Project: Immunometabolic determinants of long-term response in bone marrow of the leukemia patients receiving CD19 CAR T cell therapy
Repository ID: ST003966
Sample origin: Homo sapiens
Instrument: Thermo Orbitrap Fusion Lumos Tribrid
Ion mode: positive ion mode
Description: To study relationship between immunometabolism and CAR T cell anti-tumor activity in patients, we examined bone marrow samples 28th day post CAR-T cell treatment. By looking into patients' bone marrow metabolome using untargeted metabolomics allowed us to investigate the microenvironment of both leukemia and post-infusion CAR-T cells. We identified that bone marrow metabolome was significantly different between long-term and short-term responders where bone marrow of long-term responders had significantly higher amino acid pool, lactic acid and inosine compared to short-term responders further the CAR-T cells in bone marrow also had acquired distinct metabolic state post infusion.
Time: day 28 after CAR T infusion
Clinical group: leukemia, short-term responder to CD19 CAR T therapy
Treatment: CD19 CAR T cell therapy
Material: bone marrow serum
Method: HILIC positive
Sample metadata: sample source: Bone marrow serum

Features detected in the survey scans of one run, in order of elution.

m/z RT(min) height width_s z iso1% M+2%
277.0288 9.35 5.6e5 4 - - -
197.1009 9.35 3.8e5 5 - - -
155.0791 9.35 2.9e5 6 - - -
88.0215 9.35 2.8e5 3 - - -
134.0269 9.35 2.5e5 4 - - -
93.0447 9.35 1.9e5 12 - - -
358.1023 9.35 1.9e5 5 - - -
191.0767 9.35 1.6e5 5 - - -
139.9879 9.36 6.9e5 5 - - -
125.1073 9.36 5.9e5 2 - - -
156.0825 9.36 1.9e5 14 - - -
304.1618 9.37 1.8e6 2 1 13 -
276.1555 9.38 1.5e6 3 1 11 -
83.0603 9.38 7.8e5 11 - - -
106.0862 9.38 5.1e5 2 - - -
178.0587 9.38 4.1e5 6 - - -
223.0748 9.38 3.2e5 3 - - -
298.1375 9.38 2.6e5 3 - - -
88.0757 9.38 2.5e5 26 - - -
142.9386 9.38 2.3e5 9 - - -
355.0741 9.39 8.5e5 2 - - -
104.9923 9.39 5.5e5 8 - - -
159.9700 9.39 3.7e5 9 - - -
249.0719 9.39 3.3e5 3 - - -
377.0560 9.39 2.7e5 2 - - -
192.0744 9.39 1.7e5 6 - - -
290.1462 9.40 1.1e6 4 1 13 -
232.1405 9.40 4.7e5 4 - - -
184.0734 9.40 2.6e5 13 - - -
284.1218 9.40 2.4e5 4 - - -
262.1399 9.41 1.2e6 4 1 13 -
291.1303 9.41 1.8e5 2 - - -
83.0604 9.42 8.2e5 14 1 6 -
342.0165 9.42 4.0e5 5 - - -
279.1553 9.43 2.4e5 4 - - -
151.9834 9.43 2.3e5 4 - - -
120.0112 9.43 2.1e5 4 - - -
157.0738 9.43 1.9e5 16 - - -
163.1077 9.44 2.9e5 3 - - -
122.0270 9.44 1.7e5 5 - - -
452.0204 9.44 1.7e5 5 - - -
278.9781 9.44 1.5e5 7 - - -
284.9952 9.45 1.2e6 10 1 7 -
118.0862 9.45 5.3e5 8 - - -
320.0049 9.45 2.1e5 8 - - -
196.0097 9.45 1.8e5 7 - - -
126.1365 9.46 1.0e6 18 - - -
392.0559 9.49 1.0e6 2 1 12 -
111.0553 9.49 7.3e5 8 - - -
124.0869 9.49 7.2e5 7 1 8 -
106.0862 9.49 5.7e5 17 - - -
147.0765 9.49 4.4e5 16 - - -
399.1448 9.49 3.5e5 4 1 19 -
414.0382 9.49 1.9e5 2 - - -
306.9772 9.49 1.9e5 14 - - -
427.0953 9.52 4.8e5 3 - - -
133.0972 9.53 1.2e6 4 - - -
122.0812 9.53 2.0e5 24 - - -
104.9923 9.54 5.8e5 6 - - -
118.0862 9.56 4.3e5 4 - - -
186.9953 9.56 2.4e5 13 - - -
104.9923 9.57 6.9e5 7 - - -
80.1310 9.57 6.8e5 7 - - -
309.1660 9.57 4.9e5 5 1 13 -
125.1073 9.59 6.8e5 13 - - -
198.9512 9.60 2.2e5 14 - - -
325.1608 9.61 9.7e5 4 1 14 -
142.9481 9.61 3.7e5 12 - - -
280.9544 9.61 3.0e5 13 - - -
347.1426 9.61 2.4e5 3 - - -
175.0535 9.61 2.1e5 27 - - -
139.9879 9.62 9.6e5 23 - - -
262.9817 9.62 2.2e5 13 - - -
289.9808 9.62 1.6e5 21 - - -
125.1073 9.63 6.3e5 20 - - -
124.0869 9.63 5.6e5 9 - - -
180.9785 9.64 4.1e5 15 - - -
236.9984 9.66 2.2e5 15 - - -
487.2133 9.72 5.5e5 3 1 17 -
126.1365 9.73 1.0e6 10 - - -
74.0964 9.75 4.8e5 4 - - -
138.0274 9.79 8.5e5 3 1 14 18
469.0180 9.79 4.1e5 5 - - -
225.0089 9.79 4.0e5 8 - - -
471.0163 9.79 2.5e5 6 1 42 -
178.2876 9.79 2.0e5 5 - - -
467.0218 9.79 1.6e5 4 - - -
125.0251 9.80 1.7e6 11 1 7 5
299.9866 9.80 1.5e6 13 1 17 43
307.0128 9.80 1.4e6 9 1 30 24
143.0357 9.80 1.3e6 11 1 10 7
269.0453 9.80 1.0e6 12 - - -
370.0306 9.80 9.0e5 7 1 28 19
369.0340 9.80 8.8e5 7 - - -
325.0232 9.80 6.7e5 9 1 35 28
160.0455 9.80 6.7e5 11 1 13 15
327.0068 9.80 6.2e5 8 1 32 -
226.0212 9.80 6.0e5 11 1 23 -
345.0174 9.80 6.0e5 8 1 34 34
408.0478 9.80 5.7e5 6 - - -
410.0107 9.80 3.8e5 8 - - -
203.0067 9.80 3.8e5 19 - - -
409.0492 9.80 3.0e5 6 - - -
367.0207 9.80 2.8e5 6 - - -
410.0460 9.80 2.6e5 6 1 36 -
385.0316 9.80 2.5e5 6 1 37 52
326.0572 9.80 2.5e5 7 1 34 -
449.0241 9.80 2.4e5 6 - - -
348.0391 9.80 2.3e5 9 - - -
470.0192 9.80 2.2e5 6 - - -
225.0722 9.80 2.0e5 11 - - -
296.9893 9.80 1.9e5 16 - - -
268.9960 9.80 1.9e5 14 - - -
325.0109 9.80 1.8e5 6 - - -
317.0130 9.80 1.6e5 11 - - -
265.0521 9.80 1.6e5 11 - - -
270.0310 9.80 1.5e5 8 - - -
123.0404 9.81 1.0e6 6 1 5 18
282.0137 9.81 9.3e5 17 - - -
409.0094 9.81 8.1e5 10 - - -
244.0318 9.81 7.7e5 11 1 27 28
275.0250 9.81 4.0e5 19 - - -
389.0157 9.81 2.2e5 9 - - -
340.9629 9.81 2.1e5 17 - - -
303.9920 9.81 2.0e5 10 1 34 35
143.0187 9.81 1.9e5 11 - - -
138.0274 9.82 8.5e5 3 - - -
222.0014 9.82 7.2e5 17 - - -
161.0295 9.82 1.9e5 11 - - -
267.9989 9.82 1.9e5 13 - - -
82.0137 9.82 1.8e5 11 - - -
268.0490 9.84 9.1e5 12 - - -
165.0583 9.84 4.9e5 13 - - -
329.0052 9.84 3.4e5 17 1 15 19
411.0075 9.84 3.4e5 10 1 32 -
322.0026 9.84 2.0e5 9 - - -
183.0116 9.84 1.8e5 16 - - -
283.0155 9.84 1.7e5 16 - - -
270.0470 9.84 1.6e5 12 - - -
266.9978 9.85 7.0e5 14 - - -
206.0275 9.85 2.7e5 13 - - -
317.9969 9.85 1.6e5 11 - - -
303.9796 9.85 1.5e5 14 - - -
300.0243 9.86 2.1e5 16 - - -
328.0185 9.86 2.0e5 11 - - -
82.9974 9.86 1.7e5 7 - - -
305.0037 9.86 1.6e5 11 - - -
126.1365 9.87 8.9e5 4 - - -
349.0007 9.87 3.4e5 15 1 32 -
308.0246 9.87 3.0e5 14 - - -
139.9879 9.88 9.0e5 7 - - -
247.0041 9.88 7.7e5 18 1 15 -
285.0084 9.89 3.7e5 14 1 30 -
126.1364 9.90 8.7e5 4 - - -
165.0596 9.91 3.5e5 14 - - -
165.0608 9.92 2.5e5 5 - - -
138.0275 9.93 5.9e5 7 - - -
279.0500 9.93 3.7e5 19 - - -
154.9774 10.01 8.8e5 45 - - -
126.1365 10.04 9.0e5 10 - - -
196.0040 10.09 4.3e5 49 - - -
139.9880 10.10 1.0e6 24 - - -
118.0863 10.10 3.5e5 49 - - -
125.1073 10.12 4.6e5 3 - - -
97.9913 10.17 6.3e5 2 - - -
322.9904 10.19 2.6e5 19 1 22 18
300.0244 10.19 2.0e5 16 - - -
126.1365 10.20 8.2e5 6 - - -
158.9965 10.20 5.0e5 21 - - -
185.0215 10.20 2.1e5 22 - - -
335.9471 10.20 1.6e5 14 - - -
98.9753 10.21 1.4e6 17 - - -
97.9914 10.21 1.1e6 19 - - -
338.9677 10.21 1.1e6 14 1 9 -
282.0137 10.21 9.4e5 15 1 22 17
218.9844 10.21 4.0e5 28 - - -
154.0051 10.21 3.9e5 19 - - -
139.0180 10.21 3.7e5 20 - - -
316.0019 10.21 2.4e5 15 - - -
177.9578 10.21 2.1e5 26 3 49 -
414.9539 10.21 1.7e5 6 - - -
374.9387 10.21 1.6e5 6 - - -
256.9647 10.22 1.1e6 10 - - -
315.9641 10.22 6.1e5 27 - - -
112.9784 10.22 4.9e5 19 - - -
143.9948 10.22 4.4e5 17 - - -
274.9753 10.22 3.7e5 10 - - -
317.9595 10.22 2.7e5 24 - - -
218.0338 10.22 2.6e5 22 - - -
116.9859 10.22 2.4e5 17 - - -
177.0072 10.22 2.1e5 19 - - -
420.9710 10.22 1.7e5 23 - - -
312.9670 10.22 1.6e5 15 - - -
274.9374 10.22 1.6e5 18 - - -
327.2508 10.23 4.8e5 25 - - -
357.2613 10.23 4.3e5 23 1 23 -
199.0391 10.23 4.1e5 19 - - -
245.0998 10.23 3.7e5 22 - - -
201.0734 10.23 3.6e5 16 - - -
269.2094 10.23 2.3e5 34 1 16 -
233.0787 10.23 1.7e5 12 - - -
313.2353 10.24 1.1e6 29 1 17 -
261.1311 10.24 3.3e5 27 - - -
215.0891 10.24 2.3e5 12 - - -
341.2664 10.24 2.2e5 25 1 27 -
171.0629 10.24 1.8e5 19 - - -
142.0349 10.25 7.2e5 14 - - -
237.9790 10.26 2.6e5 88 - - -
126.1365 10.28 8.1e5 5 - - -
126.1365 10.32 9.0e5 4 - - -
175.9853 10.38 4.2e5 107 - - -
125.1074 10.39 5.5e5 10 - - -
177.9808 10.39 1.7e5 89 - - -
151.0966 10.41 1.7e6 78 - - -
125.1073 10.43 6.2e5 7 - - -
140.0075 10.44 1.8e5 20 - - -
139.9881 10.46 1.1e6 35 1 5 -
141.9834 10.50 4.2e5 50 - - -
159.9701 10.51 6.5e5 110 - - -
280.9544 10.51 3.9e5 87 - - -
142.0349 10.52 4.6e5 3 - - -
202.9942 10.54 3.6e5 107 - - -
202.0001 10.54 2.6e5 56 - - -
125.1074 10.57 5.5e5 8 - - -
142.0349 10.57 4.2e5 24 - - -
200.0047 10.58 4.5e5 100 - - -
175.0013 10.58 3.8e5 97 - - -
198.9513 10.58 3.3e5 74 - - -
126.1365 10.61 9.0e5 18 - - -
241.0235 10.62 1.8e5 31 - - -
157.9747 10.63 1.6e6 109 - - -
104.9923 10.63 6.4e5 27 - - -
89.0597 10.64 4.0e5 94 - - -
125.1073 10.67 6.4e5 2 - - -
126.1365 10.73 8.6e5 6 - - -
204.9946 10.75 2.0e5 62 - - -
126.1365 10.79 8.4e5 4 - - -
165.9654 10.79 1.6e5 40 - - -
125.1074 10.86 6.6e5 5 - - -
139.9881 10.90 1.1e6 17 - - -
141.0052 10.90 6.3e5 18 - - -
126.1365 10.92 8.1e5 8 - - -
391.2846 10.92 2.5e5 131 - - -
163.9684 10.93 2.5e5 38 - - -
218.9344 10.94 1.9e5 88 - - -
291.0027 10.94 1.6e5 65 - - -
97.9913 11.00 9.2e5 5 - - -
256.9647 11.00 8.5e5 43 1 9 -
420.9710 11.04 2.3e5 37 - - -
97.9913 11.07 8.1e5 4 - - -
125.1074 11.07 6.4e5 9 - - -
126.1365 11.09 8.6e5 9 - - -
98.9753 11.12 1.2e6 51 - - -
338.9677 11.12 1.2e6 43 - - -
274.9753 11.12 2.9e5 38 - - -
344.9847 11.12 2.1e5 69 - - -
374.9389 11.12 1.7e5 30 - - -
272.9370 11.12 1.5e5 53 - - -
155.9743 11.13 1.8e6 74 - - -
262.9817 11.13 1.3e6 94 - - -
141.0052 11.13 7.0e5 14 - - -
199.9991 11.13 3.2e5 72 - - -
222.0052 11.13 2.6e5 59 - - -
356.9406 11.13 2.5e5 75 - - -
116.9859 11.13 2.0e5 42 - - -
316.0019 11.14 2.2e5 39 - - -
313.9638 11.15 2.8e5 62 - - -
163.1329 11.15 1.8e5 150 - - -
141.0052 11.17 6.7e5 19 - - -
140.0069 11.18 2.5e5 6 - - -
97.9913 11.20 8.5e5 7 - - -
74.0964 11.20 7.0e5 94 - - -
198.9893 11.20 3.2e5 66 - - -
158.9725 11.21 2.2e5 66 - - -
295.0278 11.21 1.7e5 66 - - -
159.0078 11.21 1.6e5 61 - - -
89.0597 11.22 4.8e5 40 - - -
175.0966 11.23 1.9e5 122 - - -
125.1074 11.24 7.1e5 8 - - -
149.0234 11.25 2.1e5 135 - - -
97.9913 11.26 7.9e5 13 - - -
140.0078 11.28 2.0e5 38 - - -
149.0598 11.30 2.3e5 131 - - -
256.1757 11.32 2.0e5 119 - - -
268.1393 11.34 1.9e5 139 - - -
126.1365 11.36 8.4e5 18 - - -
284.1706 11.39 2.3e5 111 - - -
168.1231 11.40 3.6e5 116 - - -
251.1854 11.40 1.9e5 135 - - -
212.1493 11.40 1.5e5 48 - - -
83.0604 11.41 4.8e5 106 - - -
240.1444 11.41 3.5e5 117 - - -
278.9544 11.43 1.6e5 101 - - -
236.1841 11.45 3.9e5 287 - - -
140.0070 11.46 1.8e5 14 - - -
309.9923 11.46 1.7e5 92 - - -
125.1074 11.49 7.4e5 17 - - -
173.9849 11.50 2.3e5 117 - - -
196.9510 11.52 2.4e5 100 - - -
239.1491 11.53 8.4e5 153 - - -
126.1365 11.53 7.6e5 2 - - -
186.9954 11.53 2.6e5 114 - - -
96.0444 11.53 1.9e5 179 - - -
197.0009 11.55 9.3e5 122 - - -
89.0597 11.57 5.3e5 41 - - -
118.0863 11.57 3.6e5 109 - - -
73.0284 11.58 1.9e5 129 - - -
87.0441 11.59 2.6e5 152 - - -
131.0703 11.60 2.1e5 113 - - -
352.3058 11.61 5.7e5 146 1 21 -
322.2954 11.61 4.6e5 119 - - -
261.2427 11.61 3.1e5 103 - - -
336.3111 11.61 2.7e5 81 1 21 -
227.2008 11.61 2.5e5 99 - - -
355.2456 11.61 2.0e5 44 - - -
308.2799 11.62 9.0e5 122 1 18 -
283.2248 11.62 3.5e5 70 1 15 -
130.1590 11.62 3.3e5 311 - - -
292.2567 11.62 2.6e5 67 - - -
247.2270 11.62 2.4e5 84 - - -
297.2410 11.62 1.5e5 48 - - -
152.0999 11.63 1.6e5 115 - - -
305.9672 11.64 2.0e5 95 - - -
166.1074 11.64 1.6e5 108 - - -
242.9827 11.65 1.8e5 102 - - -
305.2689 11.66 4.9e5 112 - - -
319.2845 11.67 2.5e5 70 - - -
196.1181 11.67 1.9e5 105 - - -
107.0703 11.67 1.5e5 108 - - -
126.1365 11.68 8.4e5 9 - - -
223.1178 11.68 4.8e5 132 - - -
291.2533 11.69 1.2e6 135 - - -
274.2742 11.70 2.3e5 62 - - -
371.3157 11.75 2.5e5 177 - - -
126.1365 11.82 8.1e5 6 - - -
133.0860 11.82 2.8e5 122 - - -
123.0553 11.85 1.9e5 129 - - -
126.1365 11.94 7.7e5 5 - - -
126.1365 12.00 7.3e5 6 - - -
664.4569 12.07 3.5e5 13 - - -
142.9481 12.08 2.3e5 70 - - -
680.4797 12.09 2.8e5 11 1 42 -
663.4535 12.10 7.8e5 11 - - -
537.3946 12.11 2.2e5 12 1 33 -
126.1365 12.18 7.1e5 7 - - -
74.0964 12.21 7.3e5 63 - - -
241.0234 12.23 4.6e5 65 - - -
126.1364 12.28 7.4e5 5 - - -
83.0604 12.29 5.1e5 49 - - -
236.9983 12.33 4.1e5 68 - - -
124.0869 12.33 3.5e5 57 - - -
158.9640 12.33 1.6e5 84 - - -
136.0618 12.34 1.9e5 236 - - -
126.1364 12.36 7.6e5 2 - - -
126.1364 12.42 7.1e5 4 - - -
74.0964 12.44 7.7e5 9 - - -
126.1364 12.46 6.9e5 3 - - -
124.0869 12.46 3.4e5 6 - - -
83.0604 12.49 5.8e5 9 - - -
118.0862 12.49 3.4e5 138 - - -
126.1364 12.50 7.2e5 4 - - -
126.1365 12.59 7.1e5 6 - - -
83.0604 12.59 5.7e5 7 - - -
74.0964 12.63 7.7e5 5 - - -
124.0869 12.72 4.3e5 19 - - -
83.0603 12.73 5.5e5 3 - - -
114.0914 12.73 3.2e5 167 - - -
144.9822 12.75 4.2e5 159 - - -
126.1364 12.79 6.8e5 5 - - -
74.0964 12.81 7.9e5 6 - - -
126.1364 12.81 6.4e5 3 - - -
104.1070 12.83 3.5e5 22 - - -
186.9952 12.83 2.4e5 25 - - -
126.1364 12.94 7.2e5 8 - - -
146.9804 12.96 2.0e5 130 - - -
126.1364 13.00 6.7e5 2 - - -
83.0604 13.02 6.6e5 18 - - -
114.0913 13.04 3.3e5 6 - - -
124.0869 13.05 5.7e5 21 - - -
126.1364 13.08 6.7e5 2 - - -
81.0447 13.10 4.0e5 71 - - -
124.0869 13.16 4.8e5 2 - - -
125.1073 13.20 1.3e6 93 - - -
126.1364 13.21 7.0e5 6 - - -
266.1728 13.21 3.1e5 139 - - -
408.3085 13.21 2.0e5 130 - - -
122.0964 13.23 3.7e5 58 - - -
83.0603 13.24 7.9e5 9 - - -
81.0447 13.24 4.3e5 31 - - -
104.1070 13.26 5.4e5 14 - - -
122.0964 13.29 3.9e5 4 - - -
74.0964 13.32 9.6e5 27 - - -
124.0869 13.32 6.0e5 10 - - -
126.1364 13.33 6.4e5 4 - - -
114.0913 13.33 3.8e5 15 - - -
83.0603 13.34 7.6e5 6 - - -
126.1364 13.41 6.4e5 6 - - -
124.0869 13.42 6.2e5 6 - - -
178.2902 13.42 1.8e5 9 - - -
122.0964 13.45 4.2e5 8 - - -
